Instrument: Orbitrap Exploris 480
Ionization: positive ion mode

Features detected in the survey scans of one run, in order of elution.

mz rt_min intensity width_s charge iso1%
493.861 0.58 2.8e4 9 - -
451.319 0.58 2.6e4 9 - -
490.960 0.58 2.3e4 9 - -
478.308 0.58 2.1e4 9 - -
463.230 0.58 2.0e4 9 - -
460.275 0.58 2.0e4 9 - -
474.464 0.58 1.8e4 9 - -
485.474 0.58 1.8e4 9 - -
462.433 0.58 1.7e4 9 - -
499.339 0.58 1.6e4 9 - -
473.177 0.58 1.6e4 9 - -
461.156 0.58 1.5e4 8 3 137
488.344 0.58 1.4e4 9 - -
482.328 0.58 1.3e4 8 - -
485.381 0.59 1.0e5 9 - -
458.276 0.59 9.9e4 9 - -
489.864 0.59 9.8e4 9 - -
451.451 0.59 9.1e4 9 - -
480.548 0.59 8.9e4 9 1 41
461.271 0.59 7.6e4 9 - -
471.308 0.59 7.4e4 9 - -
462.645 0.59 6.3e4 9 - -
471.853 0.59 6.2e4 9 - -
488.656 0.59 5.6e4 9 - -
460.416 0.59 4.4e4 9 - -
470.362 0.59 4.0e4 9 - -
494.500 0.59 4.0e4 9 - -
487.279 0.59 3.9e4 9 - -
463.250 0.59 3.2e4 9 - -
490.426 0.59 3.1e4 9 - -
486.306 0.59 2.6e4 9 - -
454.370 0.59 2.5e4 9 - -
456.420 0.59 2.3e4 9 - -
462.321 0.59 2.3e4 9 - -
454.280 0.59 2.3e4 9 - -
484.325 0.59 2.2e4 9 - -
481.962 0.59 2.0e4 9 - -
483.272 0.59 2.0e4 9 - -
459.140 0.59 1.8e4 9 - -
499.928 0.59 1.6e4 9 - -
465.247 0.61 1.0e5 9 - -
468.910 0.61 6.1e4 9 - -
480.485 0.61 6.1e4 9 - -
451.389 0.61 5.8e4 9 - -
462.340 0.61 4.6e4 9 - -
456.984 0.61 4.3e4 9 - -
483.365 0.61 4.3e4 9 - -
481.401 0.61 4.3e4 9 - -
461.252 0.61 4.2e4 9 - -
458.331 0.61 3.9e4 9 - -
455.188 0.61 3.8e4 9 - -
493.245 0.61 3.2e4 9 - -
475.873 0.61 2.8e4 9 - -
491.370 0.61 2.6e4 9 - -
479.370 0.61 2.4e4 9 - -
495.326 0.61 2.0e4 9 - -
484.752 0.61 2.0e4 9 - -
495.366 0.61 2.0e4 9 - -
486.503 0.61 1.6e4 9 - -
454.318 0.61 1.5e4 6 - -
463.015 0.61 1.5e4 6 - -
478.352 0.61 1.4e4 6 - -
463.319 0.62 8.6e4 9 - -
457.203 0.62 5.0e4 9 - -
493.315 0.62 4.8e4 9 - -
460.293 0.62 4.5e4 9 - -
493.405 0.62 4.3e4 9 2 57
499.375 0.62 3.8e4 9 - -
465.926 0.62 3.7e4 9 - -
454.445 0.62 3.6e4 9 - -
461.288 0.62 3.5e4 9 - -
489.465 0.62 3.2e4 9 - -
473.198 0.62 3.2e4 9 - -
486.658 0.62 2.9e4 9 - -
489.211 0.62 2.8e4 9 - -
472.363 0.62 2.5e4 9 - -
487.870 0.62 2.5e4 9 - -
451.303 0.62 2.2e4 9 - -
465.804 0.62 2.2e4 9 - -
465.335 0.62 2.1e4 9 - -
456.820 0.62 2.1e4 9 - -
472.875 0.62 2.0e4 9 2 72
467.315 0.62 2.0e4 9 - -
473.065 0.62 1.9e4 9 - -
494.365 0.62 1.7e4 8 - -
479.312 0.62 1.6e4 9 - -
464.290 0.62 1.6e4 8 - -
489.265 0.62 1.5e4 7 - -
498.284 0.62 1.3e4 4 - -
464.205 0.62 1.3e4 9 - -
474.598 0.62 1.2e4 9 - -
461.936 0.63 1.0e5 9 - -
459.310 0.63 6.0e4 9 - -
497.895 0.63 5.6e4 9 1 43
478.285 0.63 5.5e4 9 3 49
467.371 0.63 5.2e4 9 - -
466.220 0.63 5.2e4 9 - -
478.534 0.63 5.1e4 9 1 40
488.325 0.63 4.8e4 9 - -
488.213 0.63 3.6e4 9 - -
492.320 0.63 3.3e4 9 - -
452.197 0.63 2.6e4 9 - -
479.227 0.63 2.6e4 9 - -
482.348 0.63 2.6e4 9 - -
485.433 0.63 2.4e4 9 - -
464.519 0.63 2.1e4 9 3 66
472.854 0.63 2.1e4 9 - -
494.299 0.63 2.1e4 9 - -
485.215 0.63 2.0e4 9 - -
454.498 0.63 2.0e4 8 - -
456.711 0.63 2.0e4 9 - -
452.410 0.63 1.7e4 7 - -
468.331 0.63 1.7e4 6 - -
469.165 0.63 1.5e4 9 - -
473.233 0.63 1.5e4 9 - -
468.636 0.63 1.5e4 6 - -
467.926 0.63 1.4e4 6 - -
451.944 0.63 1.3e4 9 - -
467.225 0.64 1.1e5 9 - -
492.882 0.64 1.0e5 9 - -
488.523 0.64 9.8e4 9 - -
453.298 0.64 9.5e4 9 1 25
496.444 0.64 9.2e4 9 - -
461.900 0.64 7.7e4 9 - -
476.306 0.64 6.7e4 9 - -
464.271 0.64 6.5e4 9 - -
491.947 0.64 6.5e4 9 - -
492.918 0.64 4.8e4 9 - -
468.541 0.64 4.6e4 9 3 64
486.385 0.64 3.8e4 9 - -
485.235 0.64 3.7e4 9 - -
477.266 0.64 3.4e4 9 - -
468.948 0.64 3.1e4 9 - -
455.458 0.64 2.9e4 9 - -
466.250 0.64 2.8e4 9 - -
455.209 0.64 2.8e4 9 - -
490.886 0.64 2.7e4 9 - -
452.299 0.64 2.7e4 9 - -
471.897 0.64 2.6e4 9 - -
460.930 0.64 2.6e4 9 - -
469.438 0.64 2.5e4 9 - -
465.316 0.64 2.4e4 9 - -
458.398 0.64 2.2e4 9 - -
460.379 0.64 1.8e4 9 - -
486.362 0.65 1.0e5 9 - -
463.286 0.65 8.8e4 9 - -
491.861 0.65 7.9e4 9 - -
467.385 0.65 7.9e4 9 - -
488.301 0.65 6.1e4 9 - -
455.352 0.65 6.0e4 9 1 32
475.287 0.65 5.9e4 9 - -
471.365 0.65 5.7e4 9 - -
454.821 0.65 4.4e4 9 - -
475.450 0.65 4.0e4 9 1 42
477.466 0.65 3.9e4 9 1 40
460.313 0.65 3.8e4 9 3 65
451.199 0.65 2.9e4 9 - -
455.075 0.65 2.8e4 9 - -
499.310 0.65 2.7e4 9 - -
464.431 0.65 2.6e4 9 - -
452.662 0.65 2.6e4 9 - -
464.956 0.65 2.5e4 9 - -
476.374 0.65 2.5e4 9 - -
465.431 0.65 2.5e4 9 - -
475.173 0.65 2.0e4 9 - -
484.636 0.65 1.8e4 9 - -
482.613 0.65 1.6e4 9 - -
486.749 0.65 1.5e4 4 - -
462.622 0.65 1.5e4 6 - -
452.022 0.65 1.4e4 5 - -
479.391 0.66 9.8e4 9 1 30
476.408 0.66 5.9e4 9 - -
483.381 0.66 4.2e4 9 - -
452.366 0.66 4.2e4 9 - -
485.285 0.66 4.1e4 9 - -
499.891 0.66 4.1e4 9 - -
492.650 0.66 3.6e4 9 - -
466.923 0.66 3.6e4 9 - -
462.361 0.66 2.7e4 9 - -
490.046 0.66 2.7e4 4 - -
480.243 0.66 2.6e4 9 - -
451.283 0.66 2.6e4 9 - -
480.442 0.66 2.6e4 9 - -
472.685 0.66 2.5e4 9 - -
452.255 0.66 2.2e4 9 - -
494.953 0.66 2.1e4 9 - -
451.213 0.66 2.0e4 8 - -
457.022 0.66 1.9e4 9 - -
450.430 0.66 1.8e4 9 - -
491.910 0.66 1.8e4 9 - -
455.242 0.66 1.6e4 9 - -
494.645 0.66 1.4e4 9 - -
467.947 0.68 1.1e5 9 - -
463.376 0.68 9.9e4 9 - -
487.448 0.68 8.8e4 9 1 39
470.388 0.68 8.1e4 9 - -
477.303 0.68 7.7e4 9 - -
484.472 0.68 4.6e4 9 - -
477.872 0.68 4.6e4 9 - -
480.331 0.68 3.5e4 9 - -
